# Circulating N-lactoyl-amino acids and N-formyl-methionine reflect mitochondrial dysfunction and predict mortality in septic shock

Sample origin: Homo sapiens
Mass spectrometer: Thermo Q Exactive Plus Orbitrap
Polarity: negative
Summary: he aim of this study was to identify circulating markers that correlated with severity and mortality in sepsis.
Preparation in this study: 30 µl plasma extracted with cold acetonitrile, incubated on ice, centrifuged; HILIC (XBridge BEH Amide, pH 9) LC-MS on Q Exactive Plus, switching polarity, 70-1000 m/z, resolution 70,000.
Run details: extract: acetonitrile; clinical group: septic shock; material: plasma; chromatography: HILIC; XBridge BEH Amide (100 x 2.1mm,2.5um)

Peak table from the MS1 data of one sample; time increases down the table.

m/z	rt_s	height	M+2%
130.015	153	9.2e4	-
169.087	153	9.0e4	-
185.082	153	8.1e4	-
243.018	153	8.0e4	-
254.961	153	7.7e4	-
111.009	153	6.5e4	-
493.281	153	6.1e4	-
255.114	153	5.9e4	-
279.056	154	8.8e5	-
295.112	154	7.4e5	-
103.015	154	6.3e5	-
283.264	154	6.3e5	-
221.084	154	5.4e5	-
246.075	154	4.6e5	-
296.617	154	3.9e5	-
455.110	154	2.7e5	-
315.042	154	2.3e5	-
88.004	154	2.2e5	-
253.108	154	2.1e5	-
173.958	154	1.7e5	-
238.078	154	1.7e5	-
507.224	154	1.5e5	-
118.051	154	1.5e5	-
579.104	154	1.5e5	-
227.068	154	1.5e5	-
331.177	154	1.4e5	-
391.042	154	1.4e5	-
179.038	154	1.3e5	-
172.098	154	1.2e5	-
263.628	154	1.2e5	-
187.098	154	1.1e5	-
265.145	154	1.0e5	-
90.009	154	9.7e4	-
185.013	154	9.6e4	-
499.292	154	9.4e4	-
186.077	154	9.4e4	-
102.020	154	8.5e4	-
225.077	154	8.4e4	-
447.206	154	8.4e4	-
148.044	154	8.2e4	-
517.284	154	8.1e4	-
155.071	154	8.0e4	-
365.095	154	7.6e4	-
616.279	154	6.6e4	-
261.062	154	6.6e4	-
120.017	154	6.6e4	-
381.228	154	6.2e4	-
581.101	154	6.0e4	-
241.084	154	5.9e4	-
389.092	155	1.0e6	-
76.970	155	5.4e5	-
175.025	155	3.5e5	-
461.186	155	3.3e5	-
469.172	155	3.3e5	-
283.192	155	3.1e5	-
511.218	155	2.6e5	-
565.248	155	2.4e5	-
115.945	155	2.1e5	-
159.066	155	1.9e5	-
553.248	155	1.9e5	-
521.276	155	1.8e5	-
95.980	155	1.8e5	-
207.086	155	1.7e5	-
287.087	155	1.7e5	-
409.151	155	1.7e5	-
178.018	155	1.6e5	-
117.929	155	1.6e5	-
562.139	155	1.5e5	-
87.005	155	1.5e5	-
305.161	155	1.4e5	-
232.925	155	1.4e5	-
427.115	155	1.3e5	-
493.245	155	1.2e5	-
90.015	155	1.2e5	-
195.115	155	1.1e5	-
358.087	155	1.1e5	-
344.659	155	1.0e5	-
314.097	155	1.0e5	-
143.071	155	1.0e5	-
87.020	155	9.3e4	-
275.104	155	9.2e4	-
625.360	155	9.2e4	-
466.253	155	9.0e4	-
600.229	155	8.3e4	-
94.030	155	8.0e4	-
74.025	155	7.8e4	-
530.310	155	7.7e4	-
385.151	155	7.5e4	-
261.578	155	7.1e4	-
241.065	155	6.7e4	-
383.087	155	6.6e4	-
567.263	155	6.6e4	-
262.112	155	6.3e4	-
241.003	155	6.2e4	-
284.113	155	5.8e4	-
139.007	155	5.5e4	-
418.170	155	5.0e4	-
558.100	157	9.7e5	-
336.160	157	4.8e5	-
87.011	157	3.6e5	-
290.118	157	2.9e5	-
71.050	157	2.8e5	-
131.035	157	2.7e5	-
229.583	157	2.6e5	-
180.034	157	2.0e5	-
214.094	157	2.0e5	-
162.023	157	1.9e5	-
199.098	157	1.7e5	-
265.108	157	1.7e5	-
173.082	157	1.6e5	-
245.093	157	1.5e5	-
136.040	157	1.4e5	-
317.124	157	1.4e5	-
194.068	157	1.3e5	-
301.102	157	1.3e5	-
313.120	157	1.1e5	-
96.978	157	1.1e5	-
325.185	157	1.1e5	-
311.169	157	1.0e5	-
337.670	157	9.9e4	-
141.019	157	9.8e4	-
167.108	157	9.1e4	-
229.145	157	9.1e4	-
87.019	157	8.7e4	-
261.088	157	8.1e4	-
128.010	157	7.4e4	-
209.104	157	6.9e4	-
221.102	157	5.7e4	-
339.200	157	5.7e4	-
485.178	157	5.1e4	-
377.197	158	4.2e5	-
166.015	158	3.0e5	-
293.176	158	2.9e5	-
87.036	158	2.7e5	-
86.982	158	2.6e5	-
306.029	158	2.5e5	-
158.950	158	2.2e5	-
302.042	158	2.2e5	-
166.051	158	2.1e5	-
112.004	158	2.1e5	-
336.040	158	1.9e5	-
117.051	158	1.8e5	-
224.062	158	1.7e5	-
87.013	158	1.5e5	-
250.109	158	1.4e5	-
116.063	158	1.4e5	-
99.045	158	1.4e5	-
123.045	158	1.4e5	-
223.036	158	1.3e5	-
343.149	158	1.3e5	-
201.113	158	1.3e5	-
177.040	158	1.3e5	-
198.065	158	1.2e5	-
246.577	158	1.1e5	-
199.007	158	9.6e4	-
497.276	158	9.4e4	-
334.062	158	8.8e4	-
173.046	158	8.8e4	-
114.934	158	8.5e4	-
114.056	158	8.5e4	-
456.114	158	8.3e4	-
86.999	158	8.3e4	-
537.251	158	8.0e4	-
212.017	158	7.7e4	-
296.109	158	7.3e4	-
270.068	158	7.3e4	-
281.176	158	7.0e4	-
182.032	158	6.8e4	-
418.151	158	6.8e4	-
216.124	158	6.4e4	-
463.201	158	6.4e4	-
448.275	158	6.0e4	-
246.982	158	5.8e4	-
448.340	158	5.7e4	-
134.973	158	5.6e4	-
204.971	158	5.4e4	-
114.020	159	4.3e5	-
197.032	159	3.4e5	-
143.035	159	3.1e5	-
331.059	159	3.1e5	-
405.265	159	1.9e5	-
208.062	159	1.6e5	-
233.067	159	1.5e5	-
222.041	159	1.3e5	-
161.082	159	1.2e5	-
297.118	159	1.1e5	-
219.124	159	1.1e5	-
216.034	159	1.0e5	-
357.183	159	9.9e4	-
239.023	159	9.2e4	-
158.046	159	8.4e4	-
194.046	159	7.4e4	-
446.292	159	6.8e4	-
201.077	159	6.1e4	-
290.104	159	5.6e4	-
283.053	159	5.3e4	-
140.047	160	5.8e5	-
118.041	160	2.6e5	-
161.056	160	2.5e5	-
164.002	160	2.4e5	-
